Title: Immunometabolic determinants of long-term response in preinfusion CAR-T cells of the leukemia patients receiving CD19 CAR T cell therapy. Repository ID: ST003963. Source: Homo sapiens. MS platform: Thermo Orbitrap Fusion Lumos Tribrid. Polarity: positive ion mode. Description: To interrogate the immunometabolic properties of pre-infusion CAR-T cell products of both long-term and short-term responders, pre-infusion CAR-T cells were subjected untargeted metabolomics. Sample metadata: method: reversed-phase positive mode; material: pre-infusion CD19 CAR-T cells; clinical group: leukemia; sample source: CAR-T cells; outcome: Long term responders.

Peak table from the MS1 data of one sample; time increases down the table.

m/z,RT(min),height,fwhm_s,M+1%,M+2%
113.0709,4.00,4.0e5,108,-,-
178.2856,4.00,2.9e5,5,-,-
156.1383,4.00,2.8e5,5,-,-
223.1078,4.00,1.7e5,3,-,-
389.1119,4.01,6.8e5,19,32,-
201.1234,4.01,2.6e5,12,-,-
488.2351,4.02,4.5e5,3,22,-
113.9636,4.03,1.5e6,6,-,-
137.1324,4.03,6.5e5,7,-,-
162.0583,4.03,6.2e5,3,-,-
182.9853,4.03,4.2e5,11,-,-
131.0523,4.03,3.0e5,11,-,-
137.0593,4.03,2.4e5,11,-,-
251.1061,4.03,1.8e5,3,-,-
113.1073,4.04,4.9e5,8,-,-
152.0706,4.05,4.4e5,10,-,-
188.0919,4.05,3.8e5,3,-,-
150.0914,4.05,3.4e5,7,-,-
454.1822,4.05,1.7e5,3,-,-
122.0908,4.06,3.3e5,6,-,-
178.1227,4.07,1.6e6,6,12,-
138.0548,4.07,2.4e5,13,-,-
151.0966,4.07,2.0e5,6,-,-
271.0747,4.08,4.1e5,3,-,-
173.0785,4.08,2.3e5,5,-,-
121.0887,4.08,5.1e5,5,-,-
113.9636,4.10,1.2e6,11,-,-
125.0363,4.10,5.3e5,11,-,-
460.1938,4.10,4.2e5,3,-,-
180.0880,4.10,2.7e5,4,-,-
138.0913,4.13,5.9e5,3,-,-
367.1500,4.14,3.7e5,3,19,-
137.0709,4.14,1.7e5,3,-,-
145.0353,4.15,3.9e5,29,-,-
146.1540,4.15,2.1e5,5,-,-
130.0079,4.16,4.8e5,15,-,-
125.9862,4.16,4.2e5,15,-,-
247.1287,4.16,4.0e5,3,-,-
114.0549,4.16,3.4e5,57,-,-
380.1488,4.17,6.5e5,3,-,-
